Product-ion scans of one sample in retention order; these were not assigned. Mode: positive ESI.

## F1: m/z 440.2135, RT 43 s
(110.0693,999)
(217.1164,805)
(199.1051,554)
(182.0834,419)
(171.1085,397)
(235.1177,371)
(355.1585,357)
(136.0731,332)
(280.1183,314)
(218.1197,292)
(357.1446,291)
(143.1158,285)
(227.1014,258)
(424.1508,258)
(336.1789,255)
(221.1010,248)
(233.1007,235)
(156.0748,233)
(368.1524,233)
(354.1733,227)
(165.0553,222)
(356.1425,219)
(358.1349,213)
(396.1472,212)
(359.1579,210)
(167.0772,209)
(107.0466,207)
(150.0933,200)
(162.1011,199)
(200.0930,193)
(111.0712,190)
(405.1667,190)
(293.1072,189)
(207.1107,187)
(139.0552,186)
(190.0909,184)

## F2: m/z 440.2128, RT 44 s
(110.0704,999)
(217.1162,580)
(199.1038,446)
(227.0995,424)
(280.1156,413)
(165.0544,365)
(136.0765,350)
(162.1009,344)
(267.1072,319)
(221.1008,314)
(102.0532,300)
(355.1631,292)
(356.1462,292)
(143.1172,291)
(357.1481,280)
(156.0777,275)
(209.1362,257)
(405.1673,254)
(249.0959,220)
(120.0818,219)
(354.1722,214)
(254.1388,200)
(336.1673,182)
(378.1391,181)
(164.1171,177)
(195.0748,177)
(235.1183,176)
(182.0812,175)
(231.1009,175)
(346.1579,172)
(138.0535,171)
(190.0951,170)
(101.0732,165)
(396.1513,163)
(289.1553,160)
(200.0980,157)

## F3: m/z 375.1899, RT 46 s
(216.0977,999)
(201.1213,905)
(181.0607,890)
(216.1213,670)
(157.0577,652)
(173.1266,647)
(294.1452,580)
(199.0719,579)
(139.0470,539)
(102.0538,530)
(198.1088,523)
(110.0698,503)
(293.1473,498)
(148.0595,492)
(155.1177,485)
(130.0464,463)
(197.1297,447)
(243.1312,447)
(209.0529,445)
(175.1225,420)
(129.1014,416)
(221.0593,414)
(167.0441,410)
(147.0758,405)
(171.0742,394)
(136.0388,392)
(277.1166,392)
(185.0525,385)
(341.1761,385)
(277.1422,380)
(120.0785,374)
(295.1437,363)
(169.0595,358)
(187.1019,354)
(158.0963,345)
(281.1130,345)

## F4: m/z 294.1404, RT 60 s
(120.0793,999)
(166.0857,544)
(200.0897,325)
(186.0902,275)
(121.0838,258)
(231.1102,198)
(136.0760,190)
(103.0520,185)
(147.1045,170)
(180.0843,166)
(110.0705,155)
(129.1033,153)
(276.1322,122)
(149.0636,113)
(131.0470,108)
(130.0846,106)
(144.0780,103)
(204.1257,100)
(248.0963,97)
(125.0432,94)
(148.0531,91)
(114.0563,87)
(130.0510,85)
(178.0606,85)
(116.0685,84)
(98.0221,81)
(158.0881,81)
(163.0602,80)
(181.1127,80)
(124.0438,79)
(162.0591,79)
(106.1310,78)
(139.0540,78)
(193.0564,78)
(123.0926,77)
(122.0671,75)

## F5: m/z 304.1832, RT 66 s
(188.0682,999)
(146.0588,622)
(132.0998,351)
(188.0137,306)
(110.0681,272)
(130.0835,243)
(189.0736,226)
(126.0877,216)
(144.0801,215)
(257.0346,201)
(120.0791,198)
(147.1150,191)
(143.0708,183)
(151.0843,170)
(156.0748,170)
(146.1013,164)
(145.0964,159)
(133.0967,153)
(130.0617,151)
(105.0667,150)
(286.1497,150)
(159.1110,146)
(159.0880,141)
(100.0734,139)
(187.1431,137)
(206.0787,134)
(197.1322,132)
(205.1015,132)
(127.0457,130)
(118.0624,126)
(233.1445,125)
(147.0610,122)
(175.1170,120)
(218.0846,117)
(215.1370,108)
(279.1586,108)

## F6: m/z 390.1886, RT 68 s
(102.0560,999)
(231.0983,973)
(230.1355,967)
(197.1260,834)
(195.0750,810)
(167.0806,800)
(309.1767,791)
(132.0997,789)
(243.1327,789)
(188.0697,774)
(129.0642,562)
(307.1627,513)
(216.1229,485)
(355.1799,462)
(213.0860,444)
(241.0776,412)
(164.1055,410)
(263.1688,405)
(150.0887,327)
(186.0709,320)
(136.0792,299)
(225.1195,299)
(373.1894,295)
(259.0879,293)
(212.1273,284)
(138.0541,264)
(329.1856,252)
(226.1572,245)
(165.0773,243)
(116.0673,241)
(132.0809,240)
(196.1329,230)
(103.0566,217)
(212.0985,215)
(198.1116,202)
(231.1950,202)

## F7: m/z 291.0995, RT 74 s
(145.0313,999)
(120.0816,465)
(136.0761,264)
(130.0503,223)
(166.0891,223)
(99.0233,212)
(155.1183,199)
(209.0904,195)
(172.1036,182)
(129.1027,180)
(230.1143,177)
(162.0619,171)
(230.0164,166)
(115.9579,164)
(258.1453,162)
(175.0294,156)
(197.1266,156)
(234.0694,156)
(169.0254,153)
(176.0840,153)
(134.0739,147)
(153.0642,147)
(103.0553,145)
(195.9951,141)
(196.0647,141)
(200.0510,141)
(231.0623,138)
(144.0830,136)
(255.1436,136)
(121.0852,134)
(93.0454,132)
(201.1321,132)
(146.0521,130)
(194.0963,130)
(228.1167,128)
(139.0095,126)

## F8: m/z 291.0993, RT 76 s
(145.0297,999)
(129.0984,355)
(120.0807,319)
(162.0607,272)
(175.0898,256)
(183.1290,256)
(132.0789,227)
(110.0718,222)
(175.1529,220)
(156.1049,218)
(255.1927,200)
(130.0538,173)
(160.0586,166)
(183.0667,166)
(188.0297,164)
(157.1079,162)
(171.1147,162)
(184.0043,162)
(252.1696,162)
(235.1135,159)
(267.1520,159)
(199.0860,157)
(105.0749,155)
(139.0838,155)
(182.9645,155)
(166.1035,153)
(182.1276,153)
(271.2090,153)
(116.0671,150)
(126.0588,150)
(135.0915,150)
(184.1050,150)
(227.9575,150)
(119.0085,148)
(155.0811,146)
(185.0120,146)

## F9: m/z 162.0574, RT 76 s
(144.0791,999)
(143.0716,629)
(115.0526,314)
(117.0593,239)
(129.0593,127)
(116.0557,111)
(127.0534,101)
(133.0876,98)
(155.0616,98)
(128.0545,86)
(145.0829,83)
(118.0594,72)
(103.0554,69)
(119.0638,49)
(125.0365,49)
(58.0673,48)
(126.0454,47)
(104.0656,45)
(102.8879,45)
(157.0625,44)
(130.0582,43)
(142.0622,42)
(92.0591,40)
(132.0795,40)
(140.0426,40)
(102.0428,40)
(83.0831,39)
(138.9814,38)
(148.0675,36)
(72.9441,36)
(76.9638,36)
(113.9661,36)
(136.0235,36)
(146.0864,34)
(56.9338,32)
(147.0606,32)

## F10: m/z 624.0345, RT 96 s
(622.0293,999)
(540.0070,149)
(477.9884,88)
(558.0150,84)
(475.9955,53)
(393.9694,44)
(455.9827,36)
(413.9747,34)
(331.9556,33)
(351.9579,32)
(415.9690,31)
(289.9440,30)
(541.0089,25)
(125.9907,23)
(287.9478,20)

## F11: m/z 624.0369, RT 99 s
(622.0288,999)
(540.0041,176)
(558.0189,67)
(477.9873,57)
(475.9946,55)
(624.0372,39)
(331.9520,32)
(413.9719,30)
(393.9706,29)
(455.9851,28)
(541.0099,24)
(415.9736,24)
(559.0201,22)

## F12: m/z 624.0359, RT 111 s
(622.0294,999)
(540.0050,162)
(558.0161,54)
(477.9899,53)
(475.9937,49)
(393.9699,40)
(455.9887,37)
(624.0372,36)
(413.9756,27)
(415.9735,26)
(331.9519,23)

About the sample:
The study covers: Homo sapiens, Rattus norvegicus
Acquired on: maXis
Preparation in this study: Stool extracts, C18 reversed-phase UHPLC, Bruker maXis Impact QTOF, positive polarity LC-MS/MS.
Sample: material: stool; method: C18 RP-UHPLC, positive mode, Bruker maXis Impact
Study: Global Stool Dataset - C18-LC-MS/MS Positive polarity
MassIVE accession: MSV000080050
